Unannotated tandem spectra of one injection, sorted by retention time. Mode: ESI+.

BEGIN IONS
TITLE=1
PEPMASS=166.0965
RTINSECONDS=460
124.084 230
166.098 999
END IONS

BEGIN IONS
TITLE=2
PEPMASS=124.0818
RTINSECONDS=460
123.082 30
123.118 25
124.036 101
124.088 999
END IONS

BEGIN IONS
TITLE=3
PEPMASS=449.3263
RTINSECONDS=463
112.119 131
133.098 105
157.121 99
159.123 93
169.103 167
188.145 99
199.100 120
267.136 97
347.295 97
449.327 999
END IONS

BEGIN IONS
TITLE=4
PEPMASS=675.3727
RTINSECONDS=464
117.096 114
133.098 108
306.152 116
314.267 97
327.218 100
401.179 127
445.402 108
555.420 130
643.437 111
675.379 999
END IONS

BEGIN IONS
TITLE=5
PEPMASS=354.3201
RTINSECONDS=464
97.044 62
123.117 76
144.089 85
230.133 73
249.226 66
314.313 65
331.301 999
332.301 148
349.318 93
354.317 711
END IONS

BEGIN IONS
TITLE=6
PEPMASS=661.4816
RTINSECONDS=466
147.047 79
163.151 68
167.073 84
183.063 57
297.184 85
313.285 74
333.213 59
377.190 67
659.460 68
661.481 999
END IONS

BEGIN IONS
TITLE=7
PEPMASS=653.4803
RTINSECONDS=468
183.108 175
211.098 171
293.204 226
323.113 142
411.233 149
611.434 142
615.467 142
651.412 219
651.447 445
653.477 999
END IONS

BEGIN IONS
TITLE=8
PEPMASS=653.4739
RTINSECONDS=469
118.082 116
139.112 133
171.098 208
203.139 127
211.096 273
232.123 122
317.235 129
427.356 133
651.443 243
653.478 999
END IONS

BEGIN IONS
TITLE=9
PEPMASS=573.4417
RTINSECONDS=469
124.083 140
243.133 155
277.110 129
281.254 103
283.232 127
313.276 124
455.352 155
509.334 132
522.433 145
573.441 999
END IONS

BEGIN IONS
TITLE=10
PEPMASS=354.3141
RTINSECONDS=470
95.017 86
113.081 68
131.088 83
135.082 111
160.120 92
235.135 59
313.292 259
331.301 999
332.303 282
349.311 91
END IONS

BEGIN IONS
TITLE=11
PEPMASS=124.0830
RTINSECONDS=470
123.091 66
124.038 107
124.087 999
END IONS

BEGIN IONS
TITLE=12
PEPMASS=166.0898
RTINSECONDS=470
83.062 124
124.088 999
125.081 83
143.995 130
END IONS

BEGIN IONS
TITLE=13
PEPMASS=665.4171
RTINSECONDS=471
121.012 140
221.136 57
286.187 57
408.327 60
505.349 107
643.577 58
662.465 107
663.403 97
663.477 81
665.424 999
END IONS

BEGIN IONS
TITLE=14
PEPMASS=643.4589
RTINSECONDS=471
145.121 455
185.135 556
213.109 999
227.139 733
245.126 480
317.160 493
387.199 961
389.331 474
438.344 462
470.378 531
END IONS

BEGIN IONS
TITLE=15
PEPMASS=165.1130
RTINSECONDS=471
124.089 398
165.111 999
END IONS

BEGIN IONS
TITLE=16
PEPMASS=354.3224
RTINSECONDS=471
97.049 101
99.059 92
113.086 218
117.081 161
313.296 150
331.262 96
331.302 999
332.308 106
349.313 171
354.319 678
END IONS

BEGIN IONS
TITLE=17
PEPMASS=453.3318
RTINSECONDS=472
95.085 999
151.113 919
223.173 892
269.165 546
297.228 812
307.262 613
323.272 639
375.270 959
435.357 639
451.353 932
END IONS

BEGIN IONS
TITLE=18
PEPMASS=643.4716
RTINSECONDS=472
124.084 117
171.014 120
175.110 94
227.128 114
387.187 181
391.309 120
393.314 98
439.361 96
641.512 90
643.474 999
END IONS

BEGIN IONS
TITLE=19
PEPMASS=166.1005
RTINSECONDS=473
124.086 130
125.072 64
166.097 999
END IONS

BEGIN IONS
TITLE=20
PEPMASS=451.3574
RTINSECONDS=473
163.145 276
177.163 317
187.148 347
189.165 279
201.167 862
202.173 365
217.199 373
225.163 258
391.338 320
451.361 999
END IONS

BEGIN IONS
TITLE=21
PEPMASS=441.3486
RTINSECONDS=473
143.107 170
187.142 179
189.159 143
221.147 103
265.215 159
295.154 112
425.333 98
439.229 92
439.284 150
441.355 999
END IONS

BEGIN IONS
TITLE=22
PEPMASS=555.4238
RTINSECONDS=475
128.066 131
161.094 106
203.180 131
237.162 198
244.129 88
285.044 97
299.113 87
355.082 90
535.408 82
555.419 999
END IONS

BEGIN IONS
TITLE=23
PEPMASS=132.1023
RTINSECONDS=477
86.097 999
87.099 591
END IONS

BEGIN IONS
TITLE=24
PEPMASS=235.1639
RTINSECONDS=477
86.099 999
152.941 327
193.091 207
END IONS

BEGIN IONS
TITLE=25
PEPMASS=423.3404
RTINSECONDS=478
133.097 378
178.883 325
203.178 999
210.088 227
235.195 343
253.166 174
275.112 290
363.054 337
407.315 227
421.226 331
END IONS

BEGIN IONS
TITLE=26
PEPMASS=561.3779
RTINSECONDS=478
139.111 61
162.140 93
221.191 74
233.125 112
263.160 86
349.202 67
505.353 71
558.447 80
559.328 72
561.374 999
END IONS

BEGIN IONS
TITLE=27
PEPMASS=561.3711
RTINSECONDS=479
139.073 106
183.105 110
227.133 95
370.315 97
407.306 113
411.269 95
490.392 92
559.385 176
559.440 93
561.374 999
END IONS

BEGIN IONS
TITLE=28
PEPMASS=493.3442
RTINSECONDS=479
80.948 300
99.116 354
195.127 546
209.117 999
223.086 399
223.149 492
243.208 507
262.149 407
285.807 277
491.367 354
END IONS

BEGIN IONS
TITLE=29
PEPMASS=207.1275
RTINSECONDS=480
125.088 129
165.114 999
166.099 92
END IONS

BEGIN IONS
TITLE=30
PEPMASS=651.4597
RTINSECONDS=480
91.056 239
95.087 321
105.071 233
141.162 239
177.111 530
221.080 421
282.190 270
395.202 489
649.389 233
649.440 999
END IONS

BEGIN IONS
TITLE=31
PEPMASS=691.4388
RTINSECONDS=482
209.077 132
227.128 94
435.196 125
437.211 72
483.366 71
503.334 59
505.349 144
689.426 105
689.463 89
691.436 999
END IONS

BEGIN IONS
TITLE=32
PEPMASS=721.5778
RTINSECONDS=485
145.124 999
145.142 251
175.138 258
188.068 223
231.165 261
234.181 268
267.121 254
293.014 233
679.467 296
719.476 807
END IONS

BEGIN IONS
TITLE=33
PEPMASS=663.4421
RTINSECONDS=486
209.078 148
391.303 184
439.364 135
439.397 202
465.328 127
477.360 184
503.322 135
643.595 220
661.502 170
663.446 999
END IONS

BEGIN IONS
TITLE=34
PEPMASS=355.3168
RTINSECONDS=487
117.070 83
121.070 70
131.090 73
313.292 281
314.289 91
331.301 999
332.304 310
333.312 83
349.309 163
355.320 472
END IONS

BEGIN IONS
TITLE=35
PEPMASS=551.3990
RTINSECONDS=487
103.078 161
142.103 175
144.078 197
211.087 220
232.200 145
252.168 208
355.061 154
435.210 152
549.368 599
551.394 999
END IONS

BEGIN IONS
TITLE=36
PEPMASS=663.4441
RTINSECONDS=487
95.086 105
209.078 138
239.228 114
407.202 226
421.383 106
503.337 108
643.591 108
661.428 182
661.467 109
663.448 999
END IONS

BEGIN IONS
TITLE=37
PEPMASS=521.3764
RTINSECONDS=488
95.051 171
101.058 164
113.132 171
241.137 155
283.180 132
346.333 143
475.250 155
485.338 125
519.371 520
521.380 999
END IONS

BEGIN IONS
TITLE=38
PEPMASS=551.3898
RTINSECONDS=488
170.087 105
173.152 175
193.120 103
273.179 179
275.950 105
543.386 101
549.074 111
549.372 233
549.416 117
551.393 999
END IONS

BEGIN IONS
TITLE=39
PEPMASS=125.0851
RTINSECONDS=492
123.729 14
124.086 999
124.240 11
125.041 19
125.084 360
125.438 18
END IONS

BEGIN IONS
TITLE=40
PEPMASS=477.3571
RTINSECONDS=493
199.073 85
245.137 140
318.914 87
344.778 107
412.993 114
439.067 87
460.378 91
475.369 78
475.397 103
477.354 999
END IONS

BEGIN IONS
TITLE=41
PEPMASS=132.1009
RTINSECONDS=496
121.963 106
132.103 999
END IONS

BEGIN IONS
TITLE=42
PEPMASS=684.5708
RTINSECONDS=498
111.116 218
117.094 285
183.104 240
227.195 999
233.170 402
267.158 278
325.294 229
525.428 225
667.540 368
682.538 579
END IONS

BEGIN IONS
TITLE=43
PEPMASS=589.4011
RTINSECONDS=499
132.103 317
144.115 343
145.103 255
152.080 290
173.093 343
175.133 264
333.167 379
334.163 607
348.262 286
589.399 999
END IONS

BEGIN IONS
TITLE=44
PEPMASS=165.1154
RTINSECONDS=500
85.041 505
124.084 999
125.080 199
148.086 373
165.114 650
END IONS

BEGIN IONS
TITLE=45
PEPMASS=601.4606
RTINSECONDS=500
151.110 68
183.095 95
215.179 75
283.176 69
369.263 75
393.357 104
411.361 127
429.364 62
576.837 70
601.459 999
END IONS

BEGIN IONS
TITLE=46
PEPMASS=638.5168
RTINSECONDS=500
115.076 171
117.086 255
197.145 205
209.190 171
227.202 722
228.204 178
261.256 166
281.140 214
450.352 149
638.517 999
END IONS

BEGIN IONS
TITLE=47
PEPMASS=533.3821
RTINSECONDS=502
123.005 83
184.890 88
238.095 85
298.274 68
304.829 54
425.325 77
513.011 54
530.426 61
531.241 69
533.385 999
END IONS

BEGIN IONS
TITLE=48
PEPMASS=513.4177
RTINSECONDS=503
109.107 68
167.107 60
209.115 266
227.125 129
359.038 67
493.393 101
511.317 72
511.343 59
511.402 67
513.412 999
END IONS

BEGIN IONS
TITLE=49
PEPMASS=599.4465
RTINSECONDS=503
117.095 58
123.120 71
168.071 65
173.084 54
183.098 75
271.124 58
323.219 105
357.207 58
411.367 153
599.449 999
END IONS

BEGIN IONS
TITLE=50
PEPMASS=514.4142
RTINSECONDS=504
188.004 325
197.082 625
209.120 739
239.160 463
243.155 406
493.379 999
494.390 625
496.433 438
512.442 585
514.415 650
END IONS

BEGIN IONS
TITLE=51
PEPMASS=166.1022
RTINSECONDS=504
120.077 211
124.087 999
125.089 489
148.093 321
END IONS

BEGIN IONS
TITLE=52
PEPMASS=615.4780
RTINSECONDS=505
165.153 200
189.124 247
215.178 177
383.384 177
411.364 799
412.364 427
427.350 999
429.374 305
613.348 192
615.484 630
END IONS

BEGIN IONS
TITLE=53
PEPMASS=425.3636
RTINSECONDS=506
93.065 68
105.066 75
167.048 83
175.153 98
253.188 92
280.149 64
324.324 87
325.330 55
423.231 67
425.360 999
END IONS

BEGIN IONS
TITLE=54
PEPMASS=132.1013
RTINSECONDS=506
86.039 157
86.062 146
132.102 999
END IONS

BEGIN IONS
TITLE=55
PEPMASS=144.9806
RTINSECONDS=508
101.070 129
103.049 158
103.957 133
104.047 322
121.963 486
144.983 999
END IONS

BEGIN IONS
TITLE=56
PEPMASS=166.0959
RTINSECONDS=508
124.090 141
125.084 43
166.099 999
END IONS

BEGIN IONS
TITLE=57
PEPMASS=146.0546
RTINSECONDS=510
86.025 282
104.044 776
121.967 999
122.967 152
123.961 152
131.947 143
146.055 337
END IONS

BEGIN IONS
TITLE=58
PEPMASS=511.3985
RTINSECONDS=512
135.083 86
167.111 66
241.075 71
241.154 76
250.205 81
284.807 63
310.137 62
437.356 66
509.265 102
511.397 999
END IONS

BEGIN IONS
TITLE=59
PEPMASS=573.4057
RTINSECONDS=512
108.097 133
200.148 104
227.126 105
244.932 109
317.173 999
318.182 138
319.183 274
571.395 131
571.451 354
573.412 632
END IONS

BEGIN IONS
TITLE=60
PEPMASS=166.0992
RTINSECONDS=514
85.040 34
107.063 25
108.061 23
124.089 218
166.096 999
END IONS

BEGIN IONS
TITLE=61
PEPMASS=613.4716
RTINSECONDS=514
113.095 58
133.109 63
166.060 64
189.110 64
227.229 68
309.204 73
411.367 60
429.363 55
553.412 61
613.466 999
END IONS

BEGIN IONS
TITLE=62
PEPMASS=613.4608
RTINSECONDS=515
265.183 63
293.182 82
294.179 46
295.189 47
329.043 50
401.338 46
537.416 48
599.505 48
611.494 52
613.466 999
END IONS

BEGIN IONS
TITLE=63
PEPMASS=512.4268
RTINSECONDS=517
111.048 300
113.060 242
141.057 251
165.123 291
169.033 345
175.113 291
181.123 314
211.134 999
212.133 242
329.201 242
END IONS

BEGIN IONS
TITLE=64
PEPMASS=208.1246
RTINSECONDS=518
94.062 176
124.090 504
148.057 248
150.070 537
165.113 999
166.103 638
208.127 235
END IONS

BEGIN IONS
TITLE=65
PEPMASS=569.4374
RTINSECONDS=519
125.136 52
168.031 46
264.260 56
282.274 67
282.297 53
325.224 58
332.144 49
411.361 161
566.579 48
569.434 999
END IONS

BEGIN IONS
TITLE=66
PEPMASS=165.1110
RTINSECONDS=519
124.087 999
125.075 85
165.111 791
END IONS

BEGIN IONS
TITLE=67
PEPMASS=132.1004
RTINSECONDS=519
86.094 262
87.102 162
121.972 116
132.102 999
END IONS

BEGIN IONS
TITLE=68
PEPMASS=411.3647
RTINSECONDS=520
135.085 234
153.011 260
158.100 226
179.079 333
190.904 214
243.124 207
249.145 310
255.120 249
371.348 234
411.360 999
END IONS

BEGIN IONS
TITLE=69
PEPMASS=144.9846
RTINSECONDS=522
102.078 95
103.955 42
104.044 324
121.967 999
129.033 130
131.962 72
144.984 755
END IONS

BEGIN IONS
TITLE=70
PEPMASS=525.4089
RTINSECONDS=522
157.054 75
190.916 100
199.172 61
247.173 87
260.057 75
263.071 78
267.113 86
267.234 104
507.351 83
525.409 999
END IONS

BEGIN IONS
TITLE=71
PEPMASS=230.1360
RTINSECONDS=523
156.984 752
164.921 591
187.094 548
188.091 537
200.968 999
211.153 473
215.036 580
END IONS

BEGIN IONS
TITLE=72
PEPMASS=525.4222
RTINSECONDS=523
115.073 693
182.087 759
192.114 613
230.108 986
237.109 773
270.166 546
277.276 999
319.225 626
378.330 586
509.361 573
END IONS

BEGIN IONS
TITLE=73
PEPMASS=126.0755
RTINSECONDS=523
125.033 58
125.087 859
126.027 67
126.066 999
126.095 279
END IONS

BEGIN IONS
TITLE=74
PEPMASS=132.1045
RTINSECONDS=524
86.096 733
92.563 44
121.964 128
132.102 999
END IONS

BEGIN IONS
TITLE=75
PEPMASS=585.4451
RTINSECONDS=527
107.089 76
185.073 70
221.077 76
221.159 79
224.105 76
397.344 225
411.365 999
412.364 523
413.368 209
565.406 86
END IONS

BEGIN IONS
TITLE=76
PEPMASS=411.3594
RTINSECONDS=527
82.947 113
161.129 103
179.174 129
180.113 119
339.132 85
353.128 67
411.362 999
END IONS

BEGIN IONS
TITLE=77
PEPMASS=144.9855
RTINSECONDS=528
85.045 181
103.959 123
104.045 783
104.861 55
121.966 999
131.964 205
144.985 631
END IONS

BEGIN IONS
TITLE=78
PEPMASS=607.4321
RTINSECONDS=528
147.060 203
169.034 242
170.034 265
177.050 159
274.112 165
352.221 162
471.371 183
605.419 277
605.526 245
607.430 999
END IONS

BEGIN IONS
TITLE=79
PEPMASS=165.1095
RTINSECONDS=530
81.047 133
124.088 999
162.039 196
END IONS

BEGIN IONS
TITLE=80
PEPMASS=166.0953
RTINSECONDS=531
83.062 14
121.098 17
124.085 142
125.086 42
166.098 999
END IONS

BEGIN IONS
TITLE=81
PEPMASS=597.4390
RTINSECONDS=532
93.071 80
101.062 121
109.102 113
213.115 83
282.284 107
310.304 84
411.364 999
412.373 438
413.369 102
597.447 150
END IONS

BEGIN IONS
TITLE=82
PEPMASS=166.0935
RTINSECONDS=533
84.044 40
124.086 174
125.066 79
125.081 51
151.012 62
166.097 999
END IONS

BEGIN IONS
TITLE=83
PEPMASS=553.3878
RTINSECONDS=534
167.066 139
178.135 165
188.041 160
313.187 429
386.253 157
395.355 148
423.204 163
456.849 148
551.627 269
553.392 999
END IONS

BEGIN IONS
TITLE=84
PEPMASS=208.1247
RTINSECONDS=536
126.072 184
148.095 237
149.073 206
165.113 999
166.098 230
167.090 149
168.083 170
190.097 163
208.124 418
END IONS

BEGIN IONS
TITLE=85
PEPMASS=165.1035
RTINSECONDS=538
120.088 534
124.084 999
125.082 312
END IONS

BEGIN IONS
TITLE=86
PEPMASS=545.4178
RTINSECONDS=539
207.100 463
229.097 298
233.118 999
239.083 252
261.138 199
342.314 384
358.894 245
374.065 212
381.308 311
530.998 265
END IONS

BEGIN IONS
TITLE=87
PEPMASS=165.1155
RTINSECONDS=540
122.079 115
124.086 378
125.076 136
147.095 141
148.085 55
165.115 999
END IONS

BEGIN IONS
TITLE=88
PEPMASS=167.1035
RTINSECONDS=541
107.058 236
124.087 999
125.089 160
127.086 231
150.067 301
152.004 551
END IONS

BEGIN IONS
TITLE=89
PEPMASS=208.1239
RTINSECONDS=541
124.083 527
148.087 429
164.817 310
165.114 999
166.061 274
166.092 408
168.072 401
190.101 492
208.122 668
END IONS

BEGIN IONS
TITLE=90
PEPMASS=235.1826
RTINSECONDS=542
86.097 80
87.103 101
177.009 70
190.157 79
235.181 999
END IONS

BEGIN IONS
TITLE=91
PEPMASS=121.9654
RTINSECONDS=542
121.967 999
122.086 403
END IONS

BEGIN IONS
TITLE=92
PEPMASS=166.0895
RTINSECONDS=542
120.083 150
124.087 999
124.845 47
125.071 109
126.078 150
END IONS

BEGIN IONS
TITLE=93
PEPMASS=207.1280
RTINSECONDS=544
148.088 94
150.073 141
165.113 999
END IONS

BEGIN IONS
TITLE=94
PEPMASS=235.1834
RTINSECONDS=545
86.095 999
147.016 392
152.007 313
168.039 386
176.087 325
195.094 423
END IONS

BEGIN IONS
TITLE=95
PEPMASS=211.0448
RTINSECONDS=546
150.065 155
152.006 266
168.078 999
169.076 153
194.017 108
211.044 311
END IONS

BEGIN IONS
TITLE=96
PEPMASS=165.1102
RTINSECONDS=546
95.049 95
124.085 344
125.072 86
148.084 277
149.081 84
165.114 999
END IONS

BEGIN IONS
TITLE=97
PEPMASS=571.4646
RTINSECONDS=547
151.145 99
167.180 77
175.110 80
247.179 120
276.275 115
352.194 90
354.193 93
411.362 999
412.369 579
413.357 96
END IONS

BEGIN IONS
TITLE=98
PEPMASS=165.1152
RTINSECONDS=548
124.086 278
125.077 74
148.082 31
165.112 999
END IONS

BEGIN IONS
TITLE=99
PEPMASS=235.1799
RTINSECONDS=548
86.096 160
126.091 232
127.967 52
147.082 268
169.026 204
188.055 220
192.900 148
235.182 999
END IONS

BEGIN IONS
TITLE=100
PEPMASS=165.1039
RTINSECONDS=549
107.056 168
124.087 999
125.069 165
END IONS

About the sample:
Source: Homo sapiens
Instrument: maXis
Preparation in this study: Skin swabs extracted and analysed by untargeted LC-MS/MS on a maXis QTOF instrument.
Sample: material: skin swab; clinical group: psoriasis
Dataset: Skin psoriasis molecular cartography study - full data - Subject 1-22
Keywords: Skin, Psoriasis
